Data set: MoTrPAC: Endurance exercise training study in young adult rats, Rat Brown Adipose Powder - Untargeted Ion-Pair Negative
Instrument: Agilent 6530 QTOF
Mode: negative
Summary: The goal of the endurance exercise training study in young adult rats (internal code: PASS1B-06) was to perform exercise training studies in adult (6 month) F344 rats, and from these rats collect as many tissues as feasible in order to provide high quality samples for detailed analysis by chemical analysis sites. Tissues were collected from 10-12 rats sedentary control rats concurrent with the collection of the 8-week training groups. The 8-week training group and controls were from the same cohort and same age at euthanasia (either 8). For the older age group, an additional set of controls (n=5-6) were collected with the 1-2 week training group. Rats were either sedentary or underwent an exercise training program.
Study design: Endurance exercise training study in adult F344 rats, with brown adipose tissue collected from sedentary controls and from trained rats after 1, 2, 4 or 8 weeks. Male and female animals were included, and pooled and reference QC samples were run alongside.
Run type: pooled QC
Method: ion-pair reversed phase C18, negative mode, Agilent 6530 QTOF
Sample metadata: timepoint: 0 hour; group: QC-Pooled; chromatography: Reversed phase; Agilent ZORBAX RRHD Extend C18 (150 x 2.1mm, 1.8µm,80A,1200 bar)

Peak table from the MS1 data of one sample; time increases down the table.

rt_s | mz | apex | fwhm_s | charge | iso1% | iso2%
950 | 953.040 | 3.1e3 | 20 | 1 | 24 | -
950 | 447.309 | 3.0e3 | 5 | 1 | 26 | -
950 | 651.078 | 2.6e3 | 19 | - | - | -
950 | 431.314 | 2.5e3 | 5 | - | - | -
950 | 453.290 | 2.1e3 | 4 | - | - | -
950 | 472.241 | 1.9e3 | 13 | - | - | -
950 | 974.386 | 1.9e3 | 7 | - | - | -
951 | 580.116 | 2.0e3 | 30 | - | - | -
952 | 996.742 | 9.7e3 | 18 | - | - | -
952 | 1166.695 | 6.6e3 | 17 | - | - | -
952 | 231.943 | 5.4e3 | 21 | - | - | -
952 | 316.921 | 4.7e3 | 24 | - | - | -
952 | 602.350 | 3.5e3 | 5 | - | - | -
952 | 610.374 | 2.3e3 | 8 | - | - | -
953 | 1081.719 | 8.1e3 | 10 | - | - | -
953 | 755.445 | 2.3e3 | 7 | - | - | -
953 | 566.101 | 2.2e3 | 25 | - | - | -
954 | 715.415 | 4.2e3 | 5 | 1 | 35 | -
954 | 250.145 | 3.9e3 | 5 | - | - | -
954 | 1038.018 | 2.5e3 | 21 | 1 | 27 | -
954 | 450.299 | 2.3e3 | 6 | - | - | -
955 | 1032.368 | 9.8e3 | 7 | 1 | 47 | 17
955 | 744.287 | 9.3e3 | 5 | 1 | 31 | -
955 | 829.265 | 6.9e3 | 5 | 1 | 34 | -
955 | 914.242 | 4.6e3 | 5 | 1 | 43 | -
955 | 999.221 | 4.6e3 | 5 | - | - | -
955 | 1054.350 | 3.4e3 | 6 | 1 | 36 | 31
955 | 1084.198 | 3.2e3 | 4 | - | - | -
955 | 1169.173 | 3.2e3 | 4 | - | - | -
955 | 491.322 | 2.6e3 | 12 | - | - | -
955 | 868.064 | 2.4e3 | 20 | - | - | -
956 | 990.174 | 6.3e3 | 5 | - | - | -
956 | 387.252 | 5.7e3 | 6 | 1 | 31 | -
956 | 390.227 | 5.5e3 | 6 | 1 | 27 | -
956 | 1075.152 | 4.6e3 | 5 | - | - | -
956 | 1160.131 | 4.0e3 | 3 | - | - | -
956 | 489.356 | 3.7e3 | 7 | 1 | 18 | -
956 | 571.354 | 2.6e3 | 5 | - | - | -
957 | 905.198 | 8.4e3 | 5 | 1 | 32 | -
957 | 486.380 | 5.3e3 | 7 | - | - | -
957 | 983.606 | 3.9e3 | 3 | - | - | -
957 | 970.670 | 3.9e3 | 4 | - | - | -
958 | 961.626 | 6.2e3 | 5 | 1 | 48 | -
958 | 1173.629 | 5.6e3 | 5 | 1 | 60 | 26
958 | 828.611 | 5.0e3 | 8 | 1 | 37 | -
958 | 562.357 | 4.8e3 | 8 | 1 | 34 | -
958 | 543.305 | 3.8e3 | 6 | - | - | -
958 | 647.291 | 2.8e3 | 5 | 1 | 31 | -
958 | 390.311 | 2.7e3 | 9 | - | - | -
958 | 457.329 | 1.9e3 | 7 | 1 | 34 | -
959 | 437.267 | 5.2e3 | 8 | 1 | 25 | -
959 | 1075.713 | 4.7e3 | 6 | 1 | 54 | 30
959 | 835.549 | 4.0e3 | 7 | 1 | 61 | 14
959 | 143.991 | 3.3e3 | 14 | - | - | -
959 | 644.318 | 2.1e3 | 5 | - | - | -
959 | 465.322 | 1.9e3 | 5 | - | - | -
960 | 568.363 | 9.7e3 | 6 | 1 | 29 | 9
960 | 1190.719 | 5.2e3 | 6 | 1 | 62 | 30
960 | 834.532 | 4.0e3 | 11 | - | - | -
960 | 749.358 | 3.7e3 | 8 | 1 | 48 | -
960 | 558.331 | 3.4e3 | 10 | - | - | -
960 | 1187.745 | 3.2e3 | 4 | 1 | 44 | -
960 | 746.384 | 3.1e3 | 6 | 1 | 37 | -
960 | 848.548 | 2.8e3 | 13 | - | - | -
961 | 500.264 | 4.5e3 | 7 | - | - | -
961 | 752.333 | 3.9e3 | 11 | 1 | 38 | -
961 | 578.365 | 2.6e3 | 9 | 1 | 51 | -
961 | 610.407 | 2.4e3 | 5 | 1 | 42 | -
962 | 355.265 | 5.0e3 | 5 | 1 | 39 | -
962 | 611.526 | 4.9e3 | 4 | 1 | 49 | -
963 | 391.252 | 2.4e3 | 5 | - | - | -
964 | 506.325 | 6.3e3 | 6 | 1 | 38 | -
964 | 306.252 | 5.1e3 | 6 | - | - | -
964 | 945.577 | 3.3e3 | 5 | 1 | 48 | -
964 | 1056.818 | 3.3e3 | 5 | 1 | 59 | 38
964 | 948.553 | 2.4e3 | 6 | 1 | 65 | -
964 | 630.389 | 2.2e3 | 6 | - | - | -
964 | 293.248 | 2.1e3 | 7 | - | - | -
965 | 615.458 | 9.6e3 | 5 | 1 | 35 | -
965 | 419.241 | 8.9e3 | 7 | 1 | 19 | -
965 | 437.144 | 7.4e3 | 6 | 1 | 21 | 43
965 | 618.432 | 4.7e3 | 6 | 1 | 33 | -
965 | 811.677 | 4.2e3 | 4 | 1 | 50 | -
965 | 504.217 | 3.0e3 | 6 | - | - | -
965 | 501.246 | 2.6e3 | 6 | - | - | -
965 | 507.191 | 2.1e3 | 6 | - | - | -
966 | 425.189 | 5.1e3 | 7 | 1 | 22 | -
966 | 434.169 | 2.4e3 | 8 | - | - | -
966 | 1051.516 | 2.2e3 | 11 | 1 | 55 | -
966 | 923.865 | 1.9e3 | 7 | 1 | 89 | 32
967 | 611.368 | 6.8e3 | 6 | - | - | -
967 | 608.393 | 3.8e3 | 6 | 1 | 35 | -
967 | 549.343 | 2.7e3 | 7 | 1 | 51 | -
969 | 537.489 | 9.4e3 | 5 | 1 | 35 | -
969 | 559.471 | 7.4e3 | 4 | 1 | 34 | -
970 | 669.457 | 4.0e3 | 7 | - | - | -
971 | 416.242 | 9.6e3 | 6 | 1 | 25 | -
971 | 886.611 | 3.8e3 | 5 | 1 | 55 | -
971 | 854.628 | 3.7e3 | 5 | 1 | 48 | -
971 | 889.588 | 3.5e3 | 6 | 1 | 62 | -
